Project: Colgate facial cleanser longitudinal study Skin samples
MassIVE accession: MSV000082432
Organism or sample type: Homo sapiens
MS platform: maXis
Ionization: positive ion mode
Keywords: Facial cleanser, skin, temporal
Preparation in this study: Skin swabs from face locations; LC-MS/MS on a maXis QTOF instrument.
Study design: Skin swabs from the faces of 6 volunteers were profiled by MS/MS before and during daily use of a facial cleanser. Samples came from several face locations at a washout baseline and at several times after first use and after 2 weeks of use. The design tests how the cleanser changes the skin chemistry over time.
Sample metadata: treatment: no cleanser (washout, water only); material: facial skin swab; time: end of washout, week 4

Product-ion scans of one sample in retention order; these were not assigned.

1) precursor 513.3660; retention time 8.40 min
101.0973, 51; 104.0698, 53; 107.0835, 39; 112.0875, 35; 113.0605, 38; 117.0931, 87; 123.0378, 100; 136.1165, 38; 167.1078, 44; 173.1601, 87; 179.0634, 46; 181.1194, 44; 188.1158, 36; 193.1368, 42; 209.1144, 37; 221.1588, 38; 229.1438, 43; 240.2443, 35; 243.1805, 38; 249.2092, 34; 269.2519, 32; 277.1412, 49; 287.2839, 37; 288.1250, 47; 298.2762, 34; 323.1577, 61; 349.2548, 35; 355.2549, 37; 387.2734, 37; 446.3259, 36; 469.3193, 38; 476.4163, 41; 479.3562, 35; 485.3512, 49; 493.3846, 39; 503.3648, 39

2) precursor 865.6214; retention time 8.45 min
133.0906, 3; 149.1276, 2; 165.0898, 3; 179.1023, 2; 282.1416, 2; 307.2110, 2; 321.1248, 3; 333.1734, 2; 334.0308, 2; 349.1774, 2; 373.2766, 2; 377.2285, 2; 387.2966, 2; 391.2498, 2; 397.1791, 2; 399.2587, 2; 469.3019, 5; 470.2948, 6; 471.2971, 9; 472.2973, 2; 473.3625, 2; 477.2308, 2; 477.3613, 4; 478.3576, 2; 491.3643, 3; 493.3918, 3; 507.3328, 2; 783.4937, 2; 861.3093, 2; 861.6677, 2; 862.5382, 2; 862.5892, 3; 863.5524, 4; 863.5895, 6; 863.6649, 2; 865.6176, 100

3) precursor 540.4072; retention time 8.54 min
81.0301, 18; 99.0787, 5; 101.0955, 5; 115.0748, 5; 115.1117, 55; 116.1140, 11; 117.0907, 54; 173.1532, 100; 174.1562, 12; 175.1335, 45; 176.1379, 4; 185.1306, 5; 214.1561, 19; 231.1976, 22; 232.1992, 6; 233.1763, 48; 234.1774, 8; 249.2080, 11; 281.2952, 11; 282.2785, 42; 283.2823, 7; 289.2416, 5; 291.2154, 13; 299.3036, 15; 311.2184, 8; 347.2827, 5; 349.2577, 5; 369.2590, 5; 371.2373, 6; 407.3016, 6; 427.2985, 4; 429.2819, 10; 445.3214, 5; 487.3210, 6; 537.5313, 27; 538.5385, 16

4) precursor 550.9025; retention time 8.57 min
95.0843, 16; 97.0610, 21; 97.0992, 17; 115.1129, 100; 117.0921, 55; 163.1471, 16; 173.1526, 42; 174.1566, 19; 175.1284, 19; 186.1286, 31; 222.1103, 19; 232.1949, 44; 233.1707, 21; 235.1654, 15; 237.1787, 19; 243.1724, 21; 244.0356, 16; 272.1881, 17; 298.3480, 21; 332.2344, 16; 345.1167, 17; 367.3125, 21; 430.2888, 15; 445.3232, 23; 535.4515, 17; 548.2726, 16; 550.9055, 21

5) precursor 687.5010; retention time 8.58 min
109.0987, 2; 149.0966, 2; 166.1086, 2; 173.1596, 2; 193.1207, 2; 207.1682, 2; 219.1353, 2; 227.1326, 2; 234.1840, 1; 261.1622, 2; 284.2636, 1; 289.1432, 2; 291.2236, 2; 299.0584, 1; 315.0337, 2; 317.1788, 2; 323.1607, 2; 326.1770, 3; 359.0312, 2; 374.2047, 2; 388.2173, 2; 397.1879, 2; 423.3188, 1; 430.0935, 2; 433.2222, 1; 445.2360, 2; 476.3511, 2; 478.0561, 1; 487.3283, 2; 511.3657, 1; 583.2300, 2; 611.4566, 3; 684.4898, 2; 684.5576, 1; 685.4799, 10; 687.5003, 100

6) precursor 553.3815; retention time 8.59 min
113.0640, 26; 115.1106, 20; 123.0831, 15; 125.0562, 16; 133.0903, 25; 159.1438, 16; 163.1539, 16; 173.1528, 63; 175.1327, 22; 231.1564, 14; 243.1727, 14; 262.2160, 16; 264.2473, 16; 277.1767, 14; 279.1125, 15; 280.2670, 17; 283.2227, 15; 293.1374, 18; 295.1073, 15; 314.2691, 14; 321.2308, 15; 328.2975, 15; 335.1119, 15; 480.2650, 14; 487.3059, 17; 503.3191, 14; 534.4767, 23; 535.4575, 53; 535.5340, 14; 542.3921, 15; 550.6345, 36; 551.3553, 26; 551.3909, 38; 551.4353, 15; 551.6221, 23; 553.3818, 100

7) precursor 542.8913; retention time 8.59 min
81.0315, 20; 81.0687, 15; 87.0425, 12; 101.0931, 12; 115.0770, 11; 115.1108, 42; 117.0898, 45; 173.1513, 100; 195.1031, 10; 199.0585, 11; 211.1311, 9; 212.1284, 13; 218.1579, 15; 231.1936, 27; 233.1728, 34; 250.2492, 11; 259.1521, 10; 262.1838, 10; 287.1510, 12; 291.2254, 9; 310.2260, 10; 312.1207, 9; 313.0594, 10; 349.2604, 13; 355.1623, 12; 371.2360, 15; 427.3212, 11; 443.3132, 10; 444.2905, 11; 446.3164, 13; 447.3919, 12; 451.3660, 9; 487.3089, 15; 507.4581, 10; 522.4876, 13; 541.3000, 16

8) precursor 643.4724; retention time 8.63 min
110.1013, 1; 121.0427, 1; 175.1310, 2; 209.1234, 2; 215.0983, 1; 227.1968, 1; 228.2083, 3; 233.1734, 1; 235.1687, 1; 247.1345, 1; 251.1975, 2; 298.2321, 2; 317.2148, 1; 361.2115, 1; 363.2301, 1; 382.1526, 1; 387.1219, 1; 387.1740, 1; 388.2490, 1; 392.2652, 1; 399.1191, 1; 425.3374, 1; 427.3540, 3; 488.3928, 1; 497.2696, 2; 517.4118, 1; 529.4493, 2; 541.3771, 1; 587.4434, 1; 625.4510, 1; 640.4036, 2; 640.4610, 2; 640.5229, 2; 641.4554, 10; 641.5175, 1; 643.4739, 100

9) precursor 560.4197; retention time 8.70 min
97.1023, 2; 99.0799, 4; 101.0963, 4; 115.0751, 4; 115.1108, 71; 116.1139, 7; 117.0907, 100; 118.0950, 11; 157.1240, 3; 159.1346, 2; 160.1387, 2; 173.1525, 64; 174.1570, 4; 175.1320, 74; 176.1434, 3; 179.1452, 2; 231.1534, 3; 231.1978, 9; 233.1738, 43; 234.1785, 7; 235.1402, 2; 251.1865, 6; 280.2618, 3; 289.2334, 2; 291.2145, 12; 292.2209, 3; 297.1373, 3; 313.1657, 2; 349.2537, 7; 407.2978, 4; 419.3507, 2; 425.3070, 2; 465.3349, 2; 466.3330, 2; 523.3935, 2; 558.5132, 3

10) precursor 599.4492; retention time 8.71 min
80.9492, 14; 115.1108, 96; 116.0730, 13; 117.0897, 15; 169.1199, 10; 173.1514, 100; 174.1529, 11; 175.1332, 24; 179.1444, 10; 205.1388, 12; 212.1329, 10; 231.1995, 28; 233.1763, 18; 243.1865, 13; 244.0906, 10; 250.2603, 15; 253.1924, 10; 261.1709, 15; 267.0125, 10; 280.2629, 16; 298.2782, 23; 301.1436, 10; 343.1963, 14; 359.2566, 12; 365.2892, 10; 408.3142, 10; 425.3000, 13; 485.2799, 12; 496.2866, 10; 541.3857, 12; 579.4604, 10; 580.5329, 19; 581.5530, 16; 596.4811, 34; 597.4434, 27; 599.4493, 92

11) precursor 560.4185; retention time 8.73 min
97.0614, 3; 99.0827, 7; 101.0950, 12; 115.0739, 15; 115.1115, 74; 116.0734, 4; 116.1146, 7; 117.0909, 84; 117.1153, 4; 118.0947, 10; 124.0871, 3; 135.1014, 4; 137.1110, 5; 159.1358, 7; 173.1542, 100; 174.1539, 12; 175.1311, 98; 176.1379, 3; 193.1508, 3; 231.1933, 11; 233.1738, 60; 234.1782, 15; 235.1715, 3; 251.1829, 4; 266.2917, 3; 282.2751, 3; 291.2160, 22; 292.2261, 8; 314.3163, 3; 349.2596, 8; 407.3005, 4; 408.3005, 4; 483.3597, 3; 501.3857, 4; 524.4019, 3; 557.3909, 3

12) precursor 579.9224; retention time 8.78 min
95.0859, 19; 101.0573, 33; 111.0770, 21; 115.1101, 100; 117.0949, 24; 131.0895, 22; 159.1358, 19; 171.0996, 20; 173.1540, 49; 174.1536, 25; 198.1280, 23; 214.1620, 23; 215.1620, 22; 240.1411, 21; 243.1781, 28; 249.2018, 18; 262.2198, 20; 293.2274, 25; 303.2165, 22; 308.2871, 22; 314.2781, 21; 330.2586, 20; 351.1393, 18; 433.3284, 27; 467.3788, 21; 544.4415, 28; 577.4659, 37

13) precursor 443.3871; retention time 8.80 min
99.0428, 27; 107.0834, 77; 109.1001, 29; 111.0762, 45; 115.0765, 39; 123.1177, 71; 135.1176, 26; 145.1001, 29; 149.1306, 58; 167.0519, 28; 177.1612, 75; 180.1077, 29; 185.1332, 62; 187.1108, 27; 189.1665, 36; 191.1718, 32; 195.1315, 30; 215.1685, 46; 217.1883, 29; 229.1971, 28; 234.2025, 43; 256.2224, 33; 258.2339, 33; 311.1080, 28; 311.1508, 27; 329.2889, 37; 344.3030, 29; 399.2567, 29; 407.3563, 29; 425.3975, 65; 425.4641, 33; 426.3850, 38; 427.3251, 30; 441.2130, 49; 441.2926, 37; 443.3919, 100

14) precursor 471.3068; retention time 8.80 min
85.9960, 5; 95.0488, 14; 113.0550, 13; 165.0951, 22; 170.1243, 18; 191.1452, 14; 197.1903, 13; 226.0826, 11; 227.1934, 8; 237.1404, 10; 283.2641, 11; 304.9608, 14; 305.1750, 14; 321.0735, 7; 335.1378, 11; 336.8067, 13; 381.3386, 11; 385.2665, 7; 411.3450, 9; 414.2017, 17; 431.2328, 8; 437.4116, 11; 451.4141, 10; 465.8814, 3; 468.2696, 14; 469.2459, 9; 469.3140, 15; 469.3861, 15; 471.3138, 100

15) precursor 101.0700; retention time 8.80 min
92.9307, 9; 101.0707, 100

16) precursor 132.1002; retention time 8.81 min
86.0942, 15; 103.9546, 15; 113.0565, 11; 115.0705, 19; 128.8272, 4; 132.1029, 100

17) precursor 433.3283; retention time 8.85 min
95.0826, 16; 105.0673, 7; 119.0862, 17; 130.1499, 5; 173.0780, 10; 175.1110, 4; 180.9704, 14; 197.0091, 12; 217.1192, 11; 229.0031, 17; 231.1425, 11; 234.9778, 11; 267.1602, 11; 268.0859, 13; 290.2500, 11; 313.1227, 11; 355.0567, 15; 362.9215, 4; 395.3533, 14; 413.3723, 13; 431.1825, 6; 431.2299, 16; 431.3317, 16; 431.4434, 12; 433.3228, 100

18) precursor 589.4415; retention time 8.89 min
97.0985, 3; 99.0795, 7; 101.0960, 6; 115.0735, 10; 115.1115, 77; 116.0755, 3; 116.1124, 8; 117.0910, 100; 118.0931, 7; 135.1044, 2; 157.1223, 3; 159.1370, 4; 173.1526, 89; 174.1552, 11; 175.1325, 89; 176.1361, 13; 231.1609, 3; 231.1951, 15; 232.1966, 3; 233.1742, 49; 234.1770, 5; 251.1823, 7; 289.2018, 3; 289.2358, 4; 291.2143, 28; 292.2174, 6; 309.2291, 4; 309.3220, 2; 310.3060, 5; 327.3293, 2; 349.2596, 11; 407.3018, 6; 408.3070, 6; 426.3195, 2; 465.3388, 3; 587.4310, 2

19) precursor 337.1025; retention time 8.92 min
99.0402, 5; 157.0862, 4; 163.1532, 5; 203.1029, 4; 215.1015, 5; 217.1033, 5; 233.1927, 5; 265.1000, 5; 276.1689, 2; 278.2210, 6; 317.1739, 3; 319.1446, 1; 319.2461, 4; 321.3093, 4; 322.7579, 3; 335.1847, 14; 335.3316, 3; 337.1032, 100

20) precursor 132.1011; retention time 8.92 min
86.0949, 47; 87.0977, 15; 121.9623, 20; 132.0998, 100

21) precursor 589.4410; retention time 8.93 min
87.0443, 3; 97.0621, 6; 97.1030, 3; 99.0826, 7; 101.0951, 8; 115.0756, 8; 115.1106, 59; 116.1132, 7; 117.0906, 95; 118.0893, 4; 135.1026, 3; 159.1354, 6; 173.1176, 7; 173.1526, 70; 174.1567, 8; 175.1315, 100; 176.1377, 7; 189.1516, 3; 231.1555, 4; 231.1936, 13; 233.1718, 55; 234.1761, 8; 247.2021, 3; 251.1793, 3; 279.1851, 3; 291.2162, 25; 309.2326, 7; 310.3070, 4; 325.1291, 3; 349.2589, 14; 350.2641, 3; 407.2954, 8; 425.3052, 6; 465.3530, 6; 483.3430, 4; 524.3967, 3

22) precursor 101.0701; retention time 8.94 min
84.1399, 6; 101.0686, 100

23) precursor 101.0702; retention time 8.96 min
82.9378, 21; 101.0715, 100

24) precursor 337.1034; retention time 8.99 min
97.0978, 4; 125.0915, 3; 137.1306, 4; 157.0507, 6; 189.1617, 8; 224.2036, 5; 225.9906, 4; 249.2515, 2; 273.2564, 3; 291.2716, 3; 292.2735, 5; 293.1708, 4; 299.0437, 2; 319.2905, 2; 319.9273, 1; 321.3195, 5; 335.1758, 8; 335.2056, 4; 337.1043, 100

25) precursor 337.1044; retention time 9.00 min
80.0485, 5; 97.0984, 3; 99.0829, 6; 111.0749, 3; 125.0245, 5; 125.0960, 4; 143.0876, 3; 149.0210, 6; 151.0367, 5; 193.1616, 5; 193.1865, 3; 231.1714, 1; 247.2443, 3; 267.2333, 4; 276.8601, 3; 278.1962, 3; 291.2706, 6; 293.2094, 4; 301.1673, 5; 302.2943, 3; 304.3038, 2; 314.9019, 1; 317.7520, 2; 321.3135, 10; 335.1485, 5; 335.1890, 11; 335.2216, 8; 335.3385, 7; 337.1022, 100

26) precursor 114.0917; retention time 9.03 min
113.0584, 12; 114.0547, 4; 114.0925, 100; 114.1280, 14

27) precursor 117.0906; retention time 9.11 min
116.0700, 100; 116.1115, 16; 116.9725, 41

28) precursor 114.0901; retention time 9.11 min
113.0633, 16; 113.0915, 17; 114.0888, 100; 114.3186, 5; 114.5784, 6

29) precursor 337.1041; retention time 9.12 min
95.0807, 3; 100.0472, 10; 107.0862, 8; 113.0554, 8; 123.0425, 10; 125.0817, 9; 139.1523, 14; 167.0653, 8; 181.0820, 11; 195.1682, 7; 237.2220, 9; 276.1238, 5; 277.1350, 7; 283.1447, 7; 317.2096, 10; 321.3199, 6; 335.1499, 8; 335.1837, 11; 335.2203, 11; 335.3354, 9; 337.1037, 100

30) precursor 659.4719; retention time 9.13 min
101.0995, 15; 115.1098, 63; 116.1154, 10; 117.0868, 15; 125.0791, 9; 157.1217, 14; 173.1526, 100; 174.1584, 15; 176.1311, 11; 203.1182, 11; 204.1309, 8; 214.1686, 13; 215.1620, 10; 231.1932, 17; 232.2047, 15; 279.1618, 12; 281.2534, 8; 289.2414, 8; 291.2245, 10; 323.2804, 10; 330.2415, 9; 347.2152, 8; 348.2813, 11; 349.0750, 9; 401.2281, 49; 412.3755, 10; 427.2924, 9; 428.3139, 11; 430.2834, 9; 447.3104, 13; 491.4464, 8; 607.4132, 16; 625.5335, 8; 657.4889, 40

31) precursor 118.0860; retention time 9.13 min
91.0496, 3; 100.0720, 14; 118.0851, 100

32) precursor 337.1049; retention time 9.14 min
83.0482, 6; 123.0805, 19; 151.0920, 11; 167.1069, 15; 167.1497, 12; 181.1587, 5; 183.0607, 18; 192.9115, 14; 202.0524, 3; 223.1761, 7; 228.9026, 4; 233.1165, 7; 237.2123, 8; 263.1506, 11; 266.0784, 4; 277.1543, 7; 299.0664, 11; 303.2957, 11; 321.3096, 10; 322.3217, 8; 335.1851, 6; 335.2131, 18; 337.1030, 100

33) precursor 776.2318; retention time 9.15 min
167.0554, 7; 223.0638, 46; 245.9366, 13; 266.9956, 9; 281.0498, 14; 285.0132, 14; 297.0827, 23; 299.0631, 41; 300.0639, 23; 303.0190, 8; 341.0148, 8; 355.0687, 45; 356.0771, 7; 359.0292, 20; 360.0292, 20; 371.1003, 95; 372.1047, 27; 373.0993, 14; 374.0924, 10; 390.1204, 7; 416.0328, 7; 429.0913, 20; 429.9611, 7; 430.0867, 12; 445.1175, 29; 446.1110, 17; 449.9598, 10; 503.1131, 19; 519.1394, 7; 561.9686, 14; 693.9915, 100; 694.9930, 11; 736.0369, 49; 737.0603, 8; 741.1970, 8; 776.2369, 12

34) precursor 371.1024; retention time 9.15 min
168.0700, 12; 183.0629, 10; 193.1226, 17; 215.1753, 3; 221.2237, 14; 239.1161, 13; 259.2495, 17; 264.9625, 17; 268.0011, 9; 283.0301, 12; 285.0154, 39; 285.9947, 15; 303.0025, 13; 305.1747, 8; 311.1496, 11; 325.1562, 10; 343.0735, 8; 352.3262, 10; 355.0692, 100; 356.0715, 29; 368.4249, 14; 369.2894, 10; 369.3502, 30; 369.4249, 12; 371.1025, 32

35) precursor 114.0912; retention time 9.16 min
97.0619, 13; 114.0920, 100

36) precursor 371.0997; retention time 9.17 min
105.0693, 24; 107.0859, 27; 109.0640, 34; 113.0617, 23; 123.0784, 20; 125.0940, 28; 138.0936, 28; 155.1051, 22; 161.1284, 18; 169.0412, 33; 179.0709, 27; 191.1175, 27; 215.1293, 18; 229.1917, 15; 259.2059, 19; 259.2373, 14; 266.9993, 15; 268.9788, 34; 270.9812, 15; 275.1659, 30; 285.0074, 28; 295.2216, 19; 299.0611, 25; 307.1523, 22; 343.0795, 17; 344.0974, 19; 355.0177, 19; 355.0705, 81; 356.0655, 46; 356.0946, 31; 357.0604, 32; 369.1956, 26; 369.2197, 36; 369.3247, 22; 369.3536, 100; 371.0996, 18

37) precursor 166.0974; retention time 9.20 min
125.0699, 21; 166.0977, 100

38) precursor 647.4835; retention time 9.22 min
97.0659, 4; 99.0861, 2; 101.0946, 9; 115.0749, 14; 115.1114, 63; 116.1155, 4; 117.0906, 100; 118.0945, 9; 135.1017, 5; 157.1249, 4; 159.1385, 6; 160.1403, 2; 173.1160, 8; 173.1535, 82; 174.1548, 12; 175.1321, 79; 176.1352, 13; 177.1449, 4; 231.1929, 14; 232.1975, 6; 233.1747, 45; 234.1780, 8; 235.1888, 3; 282.2798, 3; 285.1397, 2; 291.2156, 25; 292.2130, 2; 309.2250, 5; 347.2807, 3; 349.2612, 6; 350.2552, 4; 369.3502, 2; 407.3038, 6; 408.2976, 5; 465.3454, 4; 581.4207, 3

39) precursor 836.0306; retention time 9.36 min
87.0411, 12; 103.0741, 11; 115.0732, 21; 115.1086, 40; 117.0876, 16; 124.0876, 26; 173.1555, 100; 175.1364, 35; 185.1296, 13; 191.1605, 14; 197.1169, 14; 200.1216, 20; 209.2251, 11; 214.1528, 17; 227.2036, 13; 231.1915, 16; 233.1769, 37; 234.1819, 13; 244.1780, 14; 247.1859, 15; 261.1810, 11; 267.2356, 11; 285.2132, 16; 291.2127, 16; 299.0652, 11; 329.2207, 12; 347.2809, 16; 355.0696, 14; 377.2629, 14; 407.2907, 12; 485.3305, 11; 563.3841, 12; 661.4516, 11; 675.9825, 23; 807.9897, 25; 836.0391, 92

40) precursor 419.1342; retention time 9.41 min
97.0652, 15; 123.0790, 9; 137.0609, 19; 149.0228, 16; 153.0521, 17; 275.0468, 11; 285.1336, 14; 288.0130, 12; 289.0290, 20; 301.0365, 6; 303.0593, 16; 328.0473, 12; 332.0429, 23; 340.0605, 17; 341.1914, 24; 344.9984, 17; 358.0719, 22; 362.1054, 14; 371.0666, 25; 371.2356, 18; 375.0732, 3; 384.2578, 15; 389.0806, 15; 390.0959, 14; 391.0855, 8; 404.0983, 17; 417.2604, 12; 419.1371, 100
